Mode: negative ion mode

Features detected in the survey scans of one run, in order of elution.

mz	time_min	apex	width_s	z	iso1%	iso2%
267.076	4.67	1.7e1	3	-	-	-
427.198	4.68	4.6e1	4	-	-	-
183.014	4.68	1.8e1	10	-	-	-
134.989	4.68	1.4e1	7	-	-	-
943.318	4.68	1.7e1	5	-	-	-
162.990	4.68	1.5e1	5	-	-	-
755.204	4.68	6.1e0	5	-	-	-
190.929	4.69	8.1e0	5	-	-	-
206.973	4.70	1.6e1	6	-	-	-
807.268	4.73	1.3e1	3	-	-	-
161.042	4.74	1.8e1	5	-	-	-
780.266	4.74	5.1e0	4	-	-	-
863.294	4.74	3.0e0	3	-	-	-
100.934	4.74	1.0e1	7	-	-	-
829.321	4.75	6.1e0	6	-	-	-
717.268	4.76	5.2e1	5	-	-	-
146.940	4.76	1.3e1	8	-	-	-
145.932	4.76	1.1e1	9	-	-	-
178.980	4.77	1.2e1	8	-	-	-
436.044	4.77	1.2e1	4	-	-	-
102.949	4.78	2.8e1	20	-	-	-
420.045	4.78	1.4e1	4	-	-	-
820.314	4.78	8.1e0	5	-	-	-
871.326	4.78	5.1e0	5	-	-	-
796.279	4.79	8.1e0	5	-	-	-
371.115	4.79	3.7e1	4	-	-	-
632.081	4.79	2.9e1	4	-	-	-
183.017	4.79	1.4e1	5	-	-	-
101.026	4.79	1.3e1	7	-	-	-
517.063	4.80	5.7e1	4	1	38	-
888.190	4.80	4.4e1	2	-	-	-
179.056	4.80	3.3e1	4	-	-	-
342.115	4.81	3.6e1	3	-	-	-
678.977	4.81	2.0e1	4	-	-	-
919.273	4.81	2.0e1	6	-	-	-
101.940	4.81	5.1e0	4	-	-	-
593.173	4.81	5.1e0	4	-	-	-
919.310	4.82	1.3e1	3	-	-	-
953.322	4.84	5.1e0	3	-	-	-
650.164	4.85	2.3e1	4	-	-	-
532.189	4.85	1.7e1	5	-	-	-
162.984	4.85	1.2e1	5	-	-	-
566.204	4.87	1.7e1	3	-	-	-
474.146	4.88	5.0e1	4	-	-	-
832.989	4.89	2.5e1	3	-	-	-
183.016	4.89	1.6e1	4	-	-	-
1127.066	4.90	4.4e1	5	-	-	-
486.000	4.90	2.5e1	4	-	-	-
706.095	4.90	2.1e1	4	-	-	-
764.049	4.90	5.1e1	3	-	-	-
747.037	4.90	5.1e1	3	-	-	-
207.029	4.90	4.2e1	4	-	-	-
1096.091	4.90	3.0e1	4	-	-	-
533.158	4.90	2.7e1	4	-	-	-
115.921	4.90	2.2e1	34	-	-	-
779.049	4.90	1.8e1	3	-	-	-
716.044	4.91	3.5e1	4	-	-	-
151.040	4.91	3.4e1	3	-	-	-
319.143	4.91	2.7e1	2	-	-	-
778.059	4.91	2.5e1	5	-	-	-
479.995	4.91	2.4e1	4	-	-	-
153.056	4.91	2.2e1	7	-	-	-
224.753	4.91	2.0e1	4	-	-	-
712.152	4.92	4.4e1	4	-	-	-
563.136	4.92	2.8e1	4	-	-	-
1095.126	4.92	2.3e1	4	-	-	-
772.042	4.92	1.3e1	5	-	-	-
1804.242	4.92	1.2e1	3	-	-	-
848.995	4.93	3.0e1	5	-	-	-
456.997	4.93	3.0e1	7	-	-	-
831.981	4.93	2.9e1	4	-	-	-
720.098	4.93	1.6e1	4	-	-	-
454.004	4.93	1.2e1	4	-	-	-
379.038	4.94	1.8e1	8	-	-	-
351.156	4.95	5.2e1	5	-	-	-
467.166	4.95	4.9e1	4	-	-	-
356.094	4.95	1.8e1	6	-	-	-
846.963	4.95	1.3e1	4	-	-	-
767.017	4.95	1.0e1	5	-	-	-
819.212	4.96	2.8e1	6	-	-	-
338.060	4.97	3.2e1	6	-	-	-
725.134	4.97	8.1e0	7	-	-	-
208.036	4.98	5.6e1	4	-	-	-
1125.052	4.98	3.3e1	6	-	-	-
231.930	4.98	2.8e1	5	-	-	-
716.035	4.98	2.7e1	5	-	-	-
143.952	4.99	3.6e1	3	-	-	-
699.117	4.99	2.6e1	3	-	-	-
615.210	4.99	1.2e1	6	-	-	-
187.942	5.00	4.7e1	4	-	-	-
702.092	5.00	4.3e1	6	-	-	-
736.054	5.00	3.7e1	2	-	-	-
786.980	5.00	1.9e1	4	-	-	-
342.113	5.00	1.3e1	4	-	-	-
350.002	5.00	1.1e1	4	-	-	-
789.979	5.00	9.1e0	3	-	-	-
102.953	5.01	1.6e1	6	-	-	-
103.923	5.01	1.2e1	10	-	-	-
433.120	5.01	1.2e1	5	-	-	-
426.090	5.01	9.1e0	4	-	-	-
